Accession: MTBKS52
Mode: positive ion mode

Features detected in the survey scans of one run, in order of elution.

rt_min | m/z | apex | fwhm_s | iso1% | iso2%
11.20 | 112.515 | 2.0e1 | 7 | - | -
11.21 | 172.975 | 8.9e0 | 6 | - | -
11.21 | 110.520 | 6.6e0 | 3 | - | -
11.22 | 102.091 | 7.8e0 | 8 | - | -
11.24 | 139.993 | 5.3e1 | 19 | - | -
11.26 | 115.966 | 2.6e1 | 3 | - | -
11.26 | 558.169 | 1.9e1 | 4 | - | -
11.26 | 140.962 | 1.1e1 | 4 | - | -
11.26 | 506.296 | 7.1e0 | 5 | - | -
11.28 | 111.522 | 3.6e1 | 29 | - | -
11.28 | 452.309 | 9.6e0 | 3 | - | -
11.30 | 130.974 | 3.3e1 | 6 | - | -
11.30 | 354.286 | 2.2e1 | 7 | - | -
11.31 | 110.020 | 4.3e1 | 3 | - | -
11.31 | 480.296 | 1.4e1 | 3 | - | -
11.31 | 223.993 | 1.0e1 | 5 | - | -
11.31 | 101.506 | 7.1e0 | 5 | - | -
11.32 | 141.966 | 7.6e1 | 9 | - | -
11.32 | 527.247 | 4.8e1 | 5 | - | -
11.32 | 154.964 | 8.6e0 | 5 | - | -
11.34 | 558.185 | 1.5e1 | 5 | - | -
11.36 | 130.971 | 3.4e1 | 11 | - | -
11.36 | 112.962 | 2.0e1 | 4 | - | -
11.36 | 543.333 | 1.2e1 | 5 | - | -
11.37 | 172.000 | 9.7e0 | 5 | - | -
11.37 | 115.970 | 2.6e1 | 10 | - | -
11.37 | 114.067 | 1.1e1 | 3 | - | -
11.38 | 184.994 | 3.4e1 | 4 | - | -
11.38 | 536.226 | 6.1e0 | 4 | - | -
11.39 | 142.983 | 1.2e1 | 6 | - | -
11.39 | 282.920 | 8.1e0 | 7 | - | -
11.40 | 145.950 | 1.2e1 | 4 | - | -
11.40 | 125.984 | 9.3e0 | 4 | - | -
11.40 | 164.004 | 7.5e0 | 4 | - | -
11.40 | 102.513 | 4.1e0 | 4 | - | -
11.41 | 139.992 | 5.3e1 | 2 | - | -
11.41 | 500.277 | 2.0e1 | 5 | - | -
11.41 | 460.303 | 1.1e1 | 5 | - | -
11.42 | 580.293 | 4.6e1 | 3 | - | -
11.42 | 245.877 | 7.4e0 | 4 | - | -
11.42 | 158.003 | 5.1e0 | 7 | - | -
11.43 | 113.012 | 1.9e1 | 4 | - | -
11.43 | 275.193 | 9.3e0 | 4 | - | -
11.43 | 140.949 | 6.6e0 | 4 | - | -
11.43 | 101.016 | 5.5e0 | 4 | - | -
11.44 | 114.085 | 9.1e0 | 5 | - | -
11.44 | 467.116 | 5.1e0 | 6 | - | -
11.45 | 601.267 | 5.8e1 | 8 | - | -
11.45 | 110.019 | 4.3e1 | 10 | - | -
11.45 | 482.338 | 7.1e0 | 3 | - | -
11.45 | 620.256 | 6.1e0 | 4 | - | -
11.46 | 158.970 | 8.2e1 | 6 | - | -
11.46 | 145.959 | 1.6e1 | 5 | - | -
11.46 | 571.258 | 8.1e0 | 5 | - | -
11.46 | 116.970 | 5.1e0 | 4 | - | -
11.47 | 101.071 | 1.4e1 | 3 | - | -
11.47 | 147.970 | 7.4e0 | 5 | - | -
11.48 | 413.205 | 3.0e0 | 4 | - | -
11.49 | 580.298 | 4.8e1 | 5 | - | -
11.49 | 631.212 | 7.1e0 | 4 | - | -
11.50 | 635.213 | 7.1e1 | 12 | - | -
11.50 | 617.246 | 1.3e1 | 3 | - | -
11.50 | 144.984 | 1.1e1 | 5 | - | -
11.52 | 113.018 | 2.0e1 | 4 | - | -
11.53 | 632.196 | 3.4e1 | 3 | - | -
11.53 | 142.998 | 1.3e1 | 5 | - | -
11.53 | 101.007 | 5.1e0 | 3 | - | -
11.53 | 178.992 | 5.1e0 | 2 | - | -
11.53 | 111.979 | 1.4e1 | 2 | - | -
11.54 | 114.018 | 6.1e0 | 3 | - | -
11.55 | 225.009 | 4.1e0 | 5 | - | -
11.56 | 184.989 | 4.1e1 | 4 | - | -
11.56 | 524.269 | 1.2e1 | 3 | - | -
11.57 | 140.955 | 9.1e0 | 4 | - | -
11.58 | 537.311 | 1.0e2 | 13 | - | -
11.58 | 479.298 | 6.4e1 | 3 | - | -
11.58 | 141.967 | 6.2e1 | 4 | - | -
11.58 | 423.269 | 8.1e0 | 6 | - | -
11.58 | 101.505 | 6.1e0 | 5 | - | -
11.58 | 636.205 | 1.9e1 | 4 | - | -
11.58 | 154.963 | 1.2e1 | 5 | - | -
11.58 | 597.303 | 9.5e0 | 3 | - | -
11.60 | 130.967 | 3.1e1 | 4 | - | -
11.60 | 143.962 | 2.7e1 | 6 | - | -
11.60 | 169.974 | 8.1e0 | 5 | - | -
11.61 | 130.975 | 3.2e1 | 8 | - | -
11.62 | 507.279 | 2.9e1 | 5 | - | -
11.62 | 117.962 | 1.1e1 | 4 | - | -
11.64 | 128.957 | 3.7e1 | 5 | - | -
11.64 | 515.337 | 6.6e0 | 5 | - | -
11.64 | 188.982 | 6.1e0 | 5 | - | -
11.65 | 141.002 | 2.3e1 | 9 | - | -
11.65 | 126.958 | 8.1e0 | 5 | - | -
11.66 | 100.956 | 6.1e0 | 4 | - | -
11.68 | 159.979 | 1.3e1 | 6 | - | -
11.68 | 144.985 | 8.1e0 | 5 | - | -
11.69 | 508.320 | 1.0e1 | 4 | - | -
11.70 | 111.519 | 2.8e1 | 4 | - | -
11.70 | 114.082 | 1.4e1 | 3 | - | -
11.70 | 176.970 | 8.2e0 | 5 | - | -
11.71 | 487.252 | 6.9e1 | 2 | - | -
11.71 | 279.240 | 5.9e1 | 5 | - | -
11.71 | 169.985 | 1.8e1 | 4 | - | -
11.72 | 529.271 | 3.7e1 | 5 | - | -
11.72 | 101.067 | 1.4e1 | 7 | - | -
11.72 | 282.925 | 6.1e0 | 3 | - | -
11.72 | 108.962 | 5.1e0 | 5 | - | -
11.73 | 632.198 | 1.2e1 | 7 | - | -
11.75 | 154.990 | 2.7e1 | 5 | - | -
11.75 | 100.012 | 1.7e1 | 10 | - | -
11.75 | 353.266 | 1.5e1 | 3 | - | -
11.76 | 115.967 | 2.8e1 | 12 | - | -
11.78 | 530.265 | 9.1e0 | 4 | - | -
11.79 | 110.020 | 4.7e1 | 30 | - | -
11.80 | 336.263 | 2.9e1 | 3 | - | -
11.81 | 154.981 | 2.8e1 | 6 | - | -
11.81 | 101.077 | 1.5e1 | 6 | - | -
11.82 | 125.965 | 1.0e1 | 7 | - | -
11.83 | 597.321 | 3.7e1 | 4 | - | -
11.83 | 140.992 | 2.1e1 | 6 | - | -
11.84 | 522.293 | 6.6e1 | 5 | - | -
11.84 | 165.982 | 1.7e1 | 2 | - | -
11.84 | 147.968 | 6.4e0 | 2 | - | -
11.84 | 174.971 | 4.1e0 | 5 | - | -
11.85 | 130.973 | 2.3e1 | 3 | - | -
11.85 | 581.270 | 1.2e1 | 4 | - | -
11.86 | 579.304 | 8.9e1 | 8 | - | -
11.86 | 169.986 | 1.4e1 | 2 | - | -
11.86 | 655.293 | 3.0e0 | 5 | - | -
11.86 | 158.970 | 6.3e1 | 8 | - | -
11.86 | 597.310 | 5.6e1 | 5 | - | -
11.87 | 337.282 | 8.7e1 | 12 | - | -
11.87 | 139.997 | 6.5e1 | 5 | - | -
11.87 | 117.958 | 1.5e1 | 5 | - | -
11.87 | 102.031 | 1.0e1 | 12 | - | -
11.88 | 580.290 | 1.9e1 | 4 | - | -
11.89 | 113.967 | 6.5e1 | 11 | - | -
11.89 | 139.992 | 6.1e1 | 16 | - | -
11.89 | 271.887 | 4.1e0 | 6 | - | -
11.91 | 128.953 | 3.5e1 | 9 | - | -
11.91 | 101.503 | 9.1e0 | 3 | - | -
11.91 | 183.969 | 5.1e0 | 4 | - | -
11.92 | 169.985 | 1.3e1 | 5 | - | -
11.92 | 125.972 | 1.1e1 | 2 | - | -
11.92 | 127.975 | 5.1e0 | 5 | - | -
11.93 | 143.005 | 1.1e1 | 3 | - | -
11.95 | 496.341 | 2.8e1 | 2 | - | -
11.95 | 144.990 | 1.4e1 | 2 | - | -
11.96 | 112.967 | 1.1e1 | 4 | - | -
11.97 | 522.294 | 5.4e1 | 5 | - | -
11.97 | 182.972 | 4.2e1 | 3 | - | -
11.97 | 115.969 | 2.7e1 | 5 | - | -
11.97 | 101.070 | 1.6e1 | 8 | - | -
11.97 | 157.022 | 6.1e0 | 3 | - | -
11.97 | 140.956 | 1.5e1 | 3 | - | -
11.97 | 114.973 | 1.1e1 | 4 | - | -
11.98 | 577.399 | 1.5e1 | 4 | - | -
11.98 | 499.397 | 9.1e0 | 6 | - | -
11.98 | 126.979 | 8.9e0 | 5 | - | -
11.99 | 313.244 | 1.0e2 | 6 | - | -
11.99 | 528.416 | 4.2e1 | 7 | - | -
11.99 | 423.341 | 3.1e1 | 7 | - | -
11.99 | 117.964 | 1.5e1 | 6 | - | -
11.99 | 110.516 | 6.1e0 | 7 | - | -
12.00 | 353.304 | 6.1e0 | 5 | - | -
12.01 | 243.894 | 1.1e1 | 5 | - | -
12.01 | 159.975 | 9.1e0 | 7 | - | -
12.01 | 171.995 | 6.6e0 | 7 | - | -
12.02 | 130.966 | 2.7e1 | 5 | - | -
12.02 | 440.368 | 8.0e1 | 11 | - | -
12.02 | 533.375 | 2.0e1 | 5 | - | -
12.02 | 223.996 | 1.9e1 | 6 | - | -
12.02 | 108.959 | 7.9e0 | 2 | - | -
12.02 | 114.968 | 7.1e0 | 6 | - | -
12.03 | 415.306 | 4.3e1 | 4 | - | -
12.03 | 352.308 | 1.6e1 | 3 | - | -
12.03 | 146.986 | 4.8e0 | 5 | - | -
12.04 | 100.012 | 1.4e1 | 7 | - | -
12.05 | 445.321 | 9.4e1 | 3 | - | -
12.05 | 327.249 | 2.5e1 | 4 | - | -
12.06 | 100.509 | 5.5e1 | 27 | - | -
12.06 | 112.519 | 2.9e1 | 10 | - | -
12.07 | 396.340 | 5.5e1 | 6 | - | -
12.07 | 101.966 | 6.4e0 | 9 | - | -
12.08 | 379.308 | 6.9e1 | 3 | - | -
12.08 | 113.017 | 2.8e1 | 14 | - | -
12.08 | 140.998 | 3.3e1 | 6 | - | -
12.08 | 117.966 | 1.4e1 | 5 | - | -
12.09 | 158.968 | 6.3e1 | 4 | - | -
12.09 | 410.352 | 3.7e1 | 4 | - | -
12.09 | 416.301 | 1.4e1 | 5 | - | -
12.09 | 153.967 | 1.3e1 | 3 | - | -
12.11 | 111.522 | 4.5e1 | 29 | - | -
12.11 | 258.891 | 1.2e1 | 7 | - | -
12.11 | 305.268 | 8.1e0 | 4 | - | -
12.11 | 102.036 | 6.5e0 | 6 | - | -
12.12 | 154.976 | 2.8e1 | 4 | - | -
12.12 | 156.955 | 3.7e0 | 6 | - | -
12.13 | 423.327 | 1.8e1 | 3 | - | -
12.13 | 416.310 | 1.5e1 | 5 | - | -
